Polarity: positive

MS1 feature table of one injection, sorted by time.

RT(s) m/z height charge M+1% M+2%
1007 716.544 6.7e1 - - -
1007 755.616 5.4e1 - - -
1007 514.521 4.9e1 - - -
1007 530.448 1.4e2 - - -
1007 613.508 1.3e2 - - -
1007 676.647 1.2e2 - - -
1007 559.480 1.2e2 - - -
1007 451.382 1.2e2 - - -
1007 473.362 1.1e2 - - -
1007 371.293 1.0e2 - - -
1007 686.631 9.5e1 - - -
1007 415.292 9.0e1 - - -
1007 102.093 5.3e1 - - -
1007 718.700 4.7e1 - - -
1007 407.325 4.7e1 - - -
1008 626.538 1.4e2 - - -
1008 568.460 1.2e2 - - -
1008 641.546 1.0e2 - - -
1008 514.415 7.7e1 - - -
1008 661.496 6.4e1 - - -
1008 217.104 6.2e1 - - -
1008 427.388 5.3e1 - - -
1008 456.436 5.3e1 - - -
1008 705.676 5.1e1 - - -
1008 363.298 3.7e1 - - -
1008 850.225 1.4e2 1 70 74
1008 467.419 1.0e2 - - -
1008 627.535 1.0e2 - - -
1008 688.640 1.0e2 - - -
1008 463.394 1.0e2 - - -
1008 533.362 6.8e1 - - -
1008 471.364 5.9e1 - - -
1008 675.502 4.6e1 - - -
1008 382.322 4.6e1 - - -
1009 610.610 1.4e2 - - -
1009 466.420 1.4e2 - - -
1009 575.516 1.2e2 - - -
1009 671.574 1.1e2 - - -
1009 490.421 1.1e2 - - -
1009 685.572 9.0e1 - - -
1009 497.480 9.0e1 - - -
1009 597.594 8.0e1 - - -
1009 411.356 7.7e1 - - -
1009 716.675 7.6e1 - - -
1009 408.355 7.4e1 - - -
1009 591.542 1.5e2 - - -
1009 567.546 1.4e2 - - -
1009 539.516 1.4e2 - - -
1009 393.308 1.3e2 - - -
1009 451.390 1.1e2 - - -
1009 545.461 1.0e2 - - -
1009 477.399 1.0e2 - - -
1009 461.369 9.9e1 - - -
1009 680.668 9.0e1 - - -
1009 569.577 7.5e1 - - -
1009 692.683 7.1e1 - - -
1009 313.237 5.8e1 - - -
1009 542.546 5.5e1 - - -
1009 444.344 4.6e1 - - -
1009 732.701 4.6e1 - - -
1009 485.476 4.0e1 - - -
1009 802.607 3.9e1 - - -
1010 498.389 1.3e2 - - -
1010 504.437 1.3e2 - - -
1010 589.524 1.3e2 - - -
1010 491.406 1.2e2 - - -
1010 487.367 1.1e2 - - -
1010 511.490 1.0e2 - - -
1010 690.652 1.0e2 - - -
1010 627.521 9.7e1 - - -
1010 726.612 9.2e1 - - -
1010 495.347 8.1e1 - - -
1010 610.503 7.0e1 - - -
1010 500.403 6.8e1 - - -
1010 790.585 5.6e1 - - -
1010 683.605 5.2e1 - - -
1010 336.287 5.2e1 - - -
1010 369.311 5.1e1 - - -
1010 660.616 1.5e2 - - -
1010 571.460 1.5e2 - - -
1010 577.539 1.4e2 - - -
1010 533.467 1.3e2 - - -
1010 476.409 9.7e1 - - -
1010 495.460 9.5e1 - - -
1010 682.611 8.9e1 - - -
1010 381.320 7.3e1 - - -
1010 497.370 6.7e1 - - -
1010 457.345 5.6e1 - - -
1010 686.524 5.3e1 - - -
1011 517.432 9.7e1 - - -
1011 499.400 9.7e1 - - -
1011 352.298 4.3e1 - - -
1011 431.333 3.9e1 - - -
1011 642.554 1.5e2 - - -
1011 445.319 1.3e2 - - -
1011 600.535 1.3e2 - - -
1011 493.434 1.3e2 - - -
1011 658.617 9.1e1 - - -
1011 540.151 7.8e1 - - -
1011 489.330 6.9e1 - - -
1011 597.482 6.9e1 - - -
1011 420.349 5.8e1 - - -
1011 409.346 4.2e1 - - -
1012 664.649 1.1e2 - - -
1012 550.171 8.2e1 1 51 -
1012 681.593 8.1e1 - - -
1012 724.628 7.3e1 - - -
1012 217.106 7.2e1 - - -
1012 772.584 4.3e1 - - -
1012 624.619 1.4e2 - - -
1012 525.495 1.4e2 - - -
1012 527.420 1.2e2 - - -
1012 703.534 9.9e1 - - -
1012 484.480 7.4e1 - - -
1012 540.422 6.5e1 - - -
1012 716.539 5.8e1 - - -
1012 737.635 5.1e1 - - -
1012 471.351 4.7e1 - - -
1012 703.675 4.3e1 - - -
1012 770.608 3.7e1 - - -
1013 584.501 1.3e2 - - -
1013 561.502 1.2e2 - - -
1013 479.417 1.2e2 - - -
1013 335.275 1.1e2 - - -
1013 488.396 8.9e1 - - -
1013 403.297 6.4e1 - - -
1013 795.562 4.4e1 - - -
1013 279.161 4.2e1 - - -
1013 499.500 3.9e1 - - -
1013 635.596 1.4e2 - - -
1013 704.673 7.7e1 1 55 -
1013 368.311 5.9e1 - - -
1014 633.594 1.3e2 - - -
1014 670.576 1.2e2 - - -
1014 649.615 1.1e2 - - -
1014 569.454 1.1e2 - - -
1014 668.580 8.9e1 - - -
1014 746.552 8.7e1 - - -
1014 484.472 8.5e1 - - -
1014 394.332 8.1e1 - - -
1014 663.639 7.3e1 - - -
1014 421.345 6.0e1 - - -
1014 680.578 5.1e1 - - -
1014 383.329 5.1e1 - - -
1014 458.352 4.4e1 - - -
1014 413.373 3.5e1 - - -
1014 499.391 1.0e2 - - -
1014 437.372 8.8e1 - - -
1014 730.668 8.5e1 - - -
1014 102.091 7.0e1 - - -
1014 666.672 7.0e1 - - -
1014 729.564 5.2e1 - - -
1014 215.128 4.4e1 - - -
1014 182.190 3.5e1 - - -
1015 525.504 1.3e2 - - -
1015 453.405 9.8e1 - - -
1015 443.329 8.7e1 - - -
1015 583.588 8.4e1 - - -
1015 425.367 8.0e1 - - -
1015 713.601 6.8e1 - - -
1015 694.698 5.3e1 - - -
1015 556.453 1.5e2 - - -
1015 702.524 1.3e2 - - -
1015 354.288 6.6e1 - - -
1015 584.603 5.5e1 - - -
1015 355.288 4.4e1 - - -
1015 785.639 3.9e1 - - -
1016 491.414 1.1e2 - - -
1016 685.574 9.3e1 - - -
1016 423.352 9.0e1 - - -
1016 659.512 9.0e1 - - -
1016 413.270 7.4e1 - - -
1016 689.649 5.7e1 - - -
1016 749.519 5.0e1 - - -
1016 791.593 4.7e1 - - -
1016 472.382 4.7e1 - - -
1016 598.519 1.4e2 - - -
1016 760.201 8.7e1 - - -
1016 488.408 8.6e1 - - -
1016 665.665 6.0e1 - - -
1016 714.544 4.7e1 - - -
1016 832.625 4.0e1 - - -
1017 579.551 1.5e2 - - -
1017 424.367 1.2e2 - - -
1017 789.453 9.3e1 - - -
1017 788.589 6.8e1 - - -
1017 722.604 5.4e1 - - -
1017 427.386 4.6e1 - - -
1017 769.469 1.3e2 - - -
1017 690.651 1.0e2 - - -
1017 707.493 6.6e1 - - -
1017 511.381 4.4e1 - - -
1018 657.549 1.4e2 - - -
1018 584.491 1.2e2 - - -
1018 515.415 9.5e1 - - -
1018 392.294 8.9e1 - - -
1018 729.604 8.0e1 - - -
1018 611.610 7.2e1 - - -
1018 629.558 9.6e1 - - -
1018 790.564 8.2e1 - - -
